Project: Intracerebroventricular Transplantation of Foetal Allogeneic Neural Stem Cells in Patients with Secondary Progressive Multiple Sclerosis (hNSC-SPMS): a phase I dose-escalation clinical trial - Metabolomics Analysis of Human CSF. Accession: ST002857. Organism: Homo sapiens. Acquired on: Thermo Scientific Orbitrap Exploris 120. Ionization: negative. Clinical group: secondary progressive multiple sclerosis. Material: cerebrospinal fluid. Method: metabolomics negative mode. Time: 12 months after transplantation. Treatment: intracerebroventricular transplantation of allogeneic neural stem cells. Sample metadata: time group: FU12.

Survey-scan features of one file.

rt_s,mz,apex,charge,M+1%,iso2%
182,579.0415,1.5e5,-,-,-
182,701.1644,1.5e5,-,-,-
182,726.1255,9.6e4,-,-,-
182,160.9371,9.5e4,-,-,-
182,160.9115,6.9e4,-,-,-
182,437.0249,1.9e5,-,-,-
182,728.0751,1.5e5,-,-,-
182,732.1349,1.3e5,-,-,-
182,747.1149,8.6e4,-,-,-
183,725.1051,7.7e5,1,54,-
183,724.1081,7.0e5,-,-,-
183,750.1267,2.8e5,-,-,-
183,745.1173,1.9e5,-,-,-
183,752.1245,1.7e5,-,-,-
183,655.0684,1.6e5,-,-,-
183,600.0781,2.2e5,-,-,-
183,242.0561,1.4e5,-,-,-
183,786.1449,1.2e5,1,59,-
183,127.8973,9.5e4,-,-,-
183,954.1230,9.2e4,-,-,-
183,315.0579,8.8e4,-,-,-
183,119.9329,7.6e4,-,-,-
183,728.1042,7.4e4,-,-,-
183,775.1659,7.4e4,-,-,-
183,811.1425,1.0e6,1,65,87
183,806.1344,1.0e6,1,57,56
183,297.0472,9.8e5,-,-,-
183,789.1445,9.6e5,1,75,58
183,821.1166,5.9e5,1,69,-
183,661.1252,3.9e5,1,58,74
183,857.0931,3.9e5,-,-,-
183,838.1610,2.9e5,1,68,60
183,579.0701,2.3e5,-,-,-
183,298.0464,2.1e5,-,-,-
183,824.1145,1.7e5,-,-,-
183,594.3760,1.3e5,-,-,-
183,760.1710,1.1e5,1,51,-
183,776.1660,9.4e4,-,-,-
183,713.1102,8.6e4,-,-,-
183,138.8602,7.9e4,-,-,-
184,795.1471,4.8e5,1,71,64
184,707.0766,3.3e5,1,57,78
184,919.0582,2.1e5,1,49,25
184,882.0832,2.1e5,-,-,-
184,881.0826,2.0e5,-,-,-
184,535.1528,1.7e5,-,-,-
184,918.0603,1.5e5,-,-,-
184,201.9062,1.5e5,-,-,-
184,580.0706,1.4e5,-,-,-
184,759.1711,1.4e5,-,-,-
184,917.0595,1.4e5,-,-,-
184,822.1662,1.2e5,-,-,-
184,824.1646,9.1e4,-,-,-
184,825.1418,8.8e4,-,-,-
184,893.1009,8.5e4,-,-,-
184,669.1206,9.4e5,1,53,-
184,734.0952,1.2e5,-,-,-
184,101.0244,1.1e5,-,-,-
184,115.0401,7.8e4,-,-,-
184,723.1078,1.0e6,-,-,-
184,727.1029,2.1e5,-,-,-
184,751.1272,1.6e5,-,-,-
184,672.1192,1.2e5,-,-,-
184,93.0206,1.1e5,-,-,-
184,376.2786,7.3e4,-,-,-
184,431.0326,1.4e5,-,-,-
184,871.1650,1.1e5,-,-,-
185,155.0018,6.6e5,-,-,-
185,126.9050,5.9e5,-,-,-
185,171.1391,9.0e4,-,-,-
185,91.0221,8.2e5,-,-,-
185,500.0896,3.7e5,-,-,-
185,312.1721,2.0e5,-,-,-
185,253.2172,1.6e5,-,-,-
185,524.1353,7.9e4,-,-,-
185,241.2173,7.6e4,-,-,-
185,372.2939,7.2e4,-,-,-
185,153.8686,7.1e4,-,-,-
185,595.1017,4.8e5,1,50,40
185,305.1974,4.5e5,1,16,-
185,522.1372,3.9e5,-,-,-
185,701.5942,1.6e5,-,-,-
185,870.1649,1.0e5,-,-,-
185,121.0295,9.9e4,-,-,-
185,869.1645,9.5e4,-,-,-
185,240.0810,7.6e4,-,-,-
185,867.1862,7.1e4,-,-,-
185,237.0986,7.1e4,-,-,-
185,593.3732,2.5e5,-,-,-
185,512.3619,2.4e5,-,-,-
185,423.0741,2.3e5,-,-,-
185,533.3518,2.3e5,-,-,-
185,523.0621,2.0e5,1,50,-
185,351.2028,1.1e5,-,-,-
185,315.0820,1.1e5,-,-,-
185,201.9575,8.7e4,-,-,-
185,387.1148,8.1e4,-,-,-
185,342.1777,7.9e4,-,-,-
185,291.2001,7.7e4,-,-,-
185,468.2897,7.3e4,-,-,-
185,329.2883,7.1e4,-,-,-
186,365.2185,7.0e5,-,-,-
186,376.2974,5.3e5,-,-,-
186,445.1392,5.3e5,1,25,17
186,149.0096,5.0e5,-,-,-
186,248.0800,4.0e5,-,-,-
186,803.1062,3.4e5,-,-,-
186,519.3908,2.4e5,1,37,-
186,745.1179,2.0e5,1,48,43
186,157.1234,1.7e5,-,-,-
186,449.2945,1.6e5,-,-,-
186,781.0944,1.4e5,1,44,68
186,611.3836,1.4e5,-,-,-
186,465.3073,1.2e5,-,-,-
186,93.0206,1.1e5,-,-,-
186,285.0831,1.0e5,-,-,-
186,240.0772,9.6e4,-,-,-
186,242.0599,8.5e4,-,-,-
186,806.1049,7.9e4,-,-,-
186,221.0669,6.6e4,-,-,-
186,731.0666,1.5e6,1,68,46
186,857.0931,1.3e6,1,81,91
186,821.1167,7.6e5,1,60,49
186,242.1762,3.1e5,1,16,-
186,884.1122,2.9e5,1,80,59
186,412.3433,1.8e5,-,-,-
186,702.5972,9.3e4,-,-,-
186,215.0328,7.6e4,-,-,-
186,388.2988,1.7e5,-,-,-
186,645.1304,9.5e4,-,-,-
186,389.0765,8.4e4,-,-,-
186,939.0527,8.3e4,1,70,-
186,385.1180,4.1e5,1,25,-
186,463.0956,1.1e5,-,-,-
186,421.0947,8.2e4,-,-,-
186,142.0203,6.9e4,-,-,-
187,445.0848,1.2e6,1,31,22
187,299.0265,9.7e5,-,-,-
187,224.0280,8.5e5,1,6,-
187,371.0659,3.7e5,1,26,14
187,300.0257,1.7e5,-,-,-
187,241.0390,1.6e5,-,-,-
187,301.0233,1.2e5,-,-,-
187,505.1058,1.2e5,-,-,-
187,535.4131,9.5e4,-,-,-
187,298.1565,9.0e4,-,-,-
187,481.0615,8.9e4,-,-,-
187,474.3880,7.2e4,-,-,-
187,172.9579,6.7e4,-,-,-
187,391.3149,6.2e5,-,-,-
187,551.1299,5.8e5,1,38,27
187,491.3590,5.1e5,1,23,-
187,467.3145,3.7e5,1,23,33
187,521.1007,3.2e5,1,30,13
187,389.0402,2.2e5,-,-,-
187,519.1034,2.0e5,-,-,-
187,163.0401,9.9e4,-,-,-
187,171.1027,9.8e4,-,-,-
187,767.0431,7.4e4,-,-,-
187,357.0139,7.0e4,-,-,-
187,506.0516,6.9e4,-,-,-
187,614.1255,6.3e5,1,56,26
187,687.5781,1.1e5,-,-,-
187,465.0729,1.0e5,-,-,-
187,128.0353,7.9e4,-,-,-
188,599.5255,1.5e5,-,-,-
188,871.1437,1.2e5,1,77,89
188,800.0699,7.2e4,-,-,-
188,801.0669,6.7e4,-,-,-
188,161.9136,2.2e5,-,-,-
188,167.8367,2.1e5,-,-,-
188,717.3565,1.6e5,1,50,-
188,171.8318,8.5e4,-,-,-
188,190.8847,7.3e4,-,-,-
188,595.1018,9.5e5,1,42,33
188,631.0784,9.3e5,1,54,67
188,337.2362,9.1e5,1,18,-
188,136.8917,5.9e5,-,-,-
188,313.1916,3.2e5,1,22,38
188,658.0974,2.7e5,1,43,-
188,505.0514,1.3e5,-,-,-
188,421.1484,1.2e5,-,-,-
188,395.1507,1.2e5,-,-,-
188,721.1281,1.2e5,-,-,-
188,248.5817,1.0e5,-,-,-
188,261.9846,6.8e4,-,-,-
188,276.0538,6.7e4,-,-,-
188,511.4733,1.1e6,1,41,-
188,275.0544,9.4e5,1,9,37
188,533.4552,8.0e5,1,41,-
188,417.3406,6.9e5,1,24,-
188,729.6256,6.9e5,1,62,15
188,495.3180,6.8e5,1,22,-
188,341.1740,6.0e5,-,-,-
188,641.5911,3.8e5,1,45,-
188,368.2656,3.7e5,-,-,-
188,419.1515,2.7e5,-,-,-
188,561.4376,2.6e5,1,38,-
188,343.1710,2.4e5,-,-,-
188,407.2834,1.8e5,-,-,-
188,169.8336,1.6e5,-,-,-
188,589.5176,1.6e5,-,-,-
188,301.2385,1.6e5,-,-,-
188,323.2203,1.5e5,-,-,-
188,180.0336,1.5e5,-,-,-
188,613.5598,1.5e5,1,51,-
188,525.1119,1.4e5,-,-,-
188,723.1259,1.2e5,-,-,-
188,277.1844,1.2e5,-,-,-
188,291.2096,1.2e5,-,-,-
188,393.2966,1.1e5,-,-,-
188,309.1742,1.1e5,-,-,-
188,807.6031,1.1e5,1,80,-
188,132.9002,1.1e5,-,-,-
188,485.2711,1.0e5,-,-,-
188,789.5923,1.0e5,-,-,-
188,103.0037,1.0e5,-,-,-
188,663.5058,9.5e4,-,-,-
188,130.9573,7.6e4,-,-,-
188,647.1275,7.3e4,-,-,-
188,171.8318,7.2e4,-,-,-
188,502.0878,7.0e4,-,-,-
188,567.5359,6.9e4,-,-,-
188,173.0456,6.7e4,-,-,-
189,882.0839,8.6e4,-,-,-
189,919.0573,8.4e4,-,-,-
189,785.6881,7.6e4,-,-,-
189,176.8842,6.9e4,-,-,-
189,786.6914,6.8e4,-,-,-
189,927.3395,3.0e5,1,84,61
189,93.0206,1.3e5,-,-,-
189,881.0831,9.1e4,-,-,-
189,734.0957,1.2e6,1,50,43
189,731.1209,8.4e5,1,57,40
189,789.0355,4.7e5,1,78,64
189,717.1052,2.5e5,1,55,34
189,792.0334,1.7e5,-,-,-
189,953.1228,8.6e4,-,-,-
190,242.1761,2.6e5,-,-,-
190,157.1234,1.8e5,-,-,-
190,118.9269,1.4e6,-,-,-
190,221.1215,7.1e5,-,-,-
190,78.9189,4.2e5,-,-,-
190,163.0400,7.1e4,-,-,-
191,595.1561,1.3e6,1,47,28
191,445.0848,9.8e5,1,33,25
191,598.1307,4.4e5,1,54,34
191,954.1236,8.3e4,-,-,-
191,893.1560,8.1e5,1,78,67
191,929.1327,7.7e5,1,86,81
191,363.2517,3.3e5,1,24,-
191,581.1403,2.6e5,1,33,-
191,956.1511,2.1e5,1,56,58
191,755.6412,1.8e5,1,56,-
191,817.3905,9.6e4,-,-,-
191,337.3114,8.1e4,-,-,-
191,306.2011,7.7e4,-,-,-
191,874.1430,7.4e4,-,-,-
191,875.1433,7.3e4,-,-,-
191,806.1041,6.9e4,-,-,-
191,585.4866,6.7e4,-,-,-
191,611.5441,9.5e5,1,36,-
191,377.2365,3.9e5,1,19,-
191,745.1182,3.5e5,1,71,48
191,595.1015,2.9e5,1,58,-
191,339.2070,1.4e5,-,-,-
191,803.1603,9.3e4,-,-,-
191,781.0944,2.5e5,1,56,69
191,317.2254,8.3e4,-,-,-
191,808.1135,8.2e4,1,76,43
191,373.0628,6.8e4,-,-,-
192,655.0685,1.5e5,1,39,36
192,101.0244,9.9e4,-,-,-
192,146.9660,6.9e4,-,-,-
192,631.0784,1.0e6,1,42,60
192,655.1231,6.3e5,1,44,24
192,374.0443,1.9e5,-,-,-
192,425.1855,1.3e5,-,-,-
192,641.1072,1.1e5,-,-,-
192,884.1120,9.6e4,-,-,-
192,143.9915,7.7e4,-,-,-
192,817.1574,7.1e4,1,60,-
193,857.0932,4.0e5,1,74,96
193,214.8593,8.5e4,-,-,-
193,392.3173,7.8e4,-,-,-
193,149.0608,7.3e4,-,-,-
193,339.3267,6.9e4,-,-,-
193,126.9646,6.2e5,-,-,-
193,126.9050,5.4e5,-,-,-
193,68.9958,3.7e5,-,-,-
193,657.1384,3.2e5,1,55,30
193,685.1154,2.8e5,1,56,46
193,811.1421,1.9e5,-,-,-
193,366.2221,9.1e4,-,-,-
193,474.3883,8.4e4,-,-,-
193,115.0401,6.8e4,-,-,-
193,617.4821,1.2e5,-,-,-
193,160.9433,7.0e4,-,-,-
194,614.3582,7.8e4,-,-,-
194,587.3393,7.5e5,-,-,-
194,639.5571,4.2e5,1,28,-
194,589.3358,2.5e5,1,45,-
194,82.9541,1.6e5,-,-,-
194,569.3289,1.5e5,-,-,-
194,534.3537,1.2e5,-,-,-
194,641.5726,1.1e5,-,-,-
194,654.4611,1.0e5,-,-,-
194,172.9579,1.0e5,-,-,-
194,126.9359,9.3e4,-,-,-
194,515.2817,8.3e4,-,-,-
194,613.5412,4.0e5,1,41,-
194,283.2643,3.8e5,1,18,-
194,477.2889,1.2e5,-,-,-
194,669.2984,1.0e5,-,-,-
194,400.3069,9.7e5,1,25,-
194,377.0037,8.7e5,1,18,15
194,509.0643,5.2e5,1,26,-
194,677.5495,4.1e5,1,36,37
194,725.1256,1.6e5,-,-,-
194,304.9642,1.6e5,-,-,-
194,279.1637,9.4e4,-,-,-
194,731.4366,8.5e4,-,-,-
194,266.1514,7.8e4,-,-,-
194,269.2486,7.7e4,-,-,-
195,731.0667,9.8e5,1,53,37
195,525.0760,7.2e5,1,23,-
195,567.0883,2.6e5,-,-,-
195,588.3418,2.6e5,-,-,-
195,539.0936,1.7e5,-,-,-
195,147.0187,8.3e4,-,-,-
195,655.4563,7.7e4,-,-,-
195,729.0688,7.9e5,1,69,-
195,789.0355,4.7e5,-,-,-
195,790.0362,4.1e5,1,67,24
195,731.1204,2.4e5,-,-,-
195,717.1054,2.3e5,1,43,-
195,705.0968,1.2e5,1,54,-
195,597.0812,1.1e5,-,-,-
195,603.0861,9.6e4,-,-,-
195,569.0854,8.2e4,-,-,-
195,174.8871,2.1e5,-,-,-
195,256.8463,1.8e5,-,-,-
195,201.9061,1.7e5,-,-,-
196,366.2684,3.7e5,-,-,-
196,136.8632,3.3e5,-,-,-
196,101.0242,8.6e4,-,-,-
196,871.1454,8.4e4,-,-,-
196,425.0712,7.9e4,-,-,-
196,873.1434,6.9e4,-,-,-
196,367.2617,6.7e5,-,-,-
196,343.1709,9.9e4,-,-,-
196,857.0929,7.9e5,1,68,73
196,80.9169,5.6e5,-,-,-
196,821.1161,2.6e5,1,83,52
196,656.1416,2.2e5,-,-,-
196,884.1121,1.3e5,1,68,-
196,392.3094,1.1e5,-,-,-
196,153.8686,7.0e4,-,-,-
196,525.1113,6.6e4,-,-,-
197,74.9906,5.5e5,-,-,-
197,801.1081,4.2e5,1,54,-
197,640.1284,2.0e5,-,-,-
197,653.1436,1.4e6,1,58,35
197,803.1060,8.8e5,1,65,45
197,93.0188,6.1e5,-,-,-
197,92.0254,4.8e5,-,-,-
197,639.1280,2.5e5,-,-,-
197,743.1934,1.5e5,-,-,-
198,115.0037,1.3e5,-,-,-
198,956.1512,6.2e5,1,89,61
198,93.0013,4.9e5,-,-,-
198,533.3519,2.7e5,-,-,-
198,92.9280,2.6e5,-,-,-
198,116.9725,2.2e5,-,-,-
198,641.1069,1.9e5,-,-,-
198,226.0616,1.8e5,-,-,-
198,611.3837,1.4e5,-,-,-
198,146.9660,1.3e5,-,-,-
198,275.0544,1.5e6,-,-,-
198,315.0580,1.3e6,-,-,-
198,74.9908,1.3e6,-,-,-
198,317.0723,1.2e6,-,-,-
198,387.0972,9.1e5,1,25,-
198,126.9647,8.4e5,-,-,-
198,669.1208,7.2e5,1,54,54
198,669.1750,6.0e5,1,66,-
198,119.9470,5.9e5,-,-,-
198,150.0092,5.5e5,-,-,-
198,277.0513,5.5e5,-,-,-
198,299.0988,5.5e5,-,-,-
198,579.0703,4.3e5,-,-,-
198,447.0642,4.2e5,-,-,-
198,652.1595,3.3e5,1,46,-
198,99.9258,3.1e5,-,-,-
198,317.0547,2.5e5,-,-,-
198,316.0572,2.4e5,-,-,-
198,94.9251,2.4e5,-,-,-
198,419.1514,2.3e5,-,-,-
198,512.3620,2.3e5,-,-,-
198,135.8948,2.2e5,-,-,-
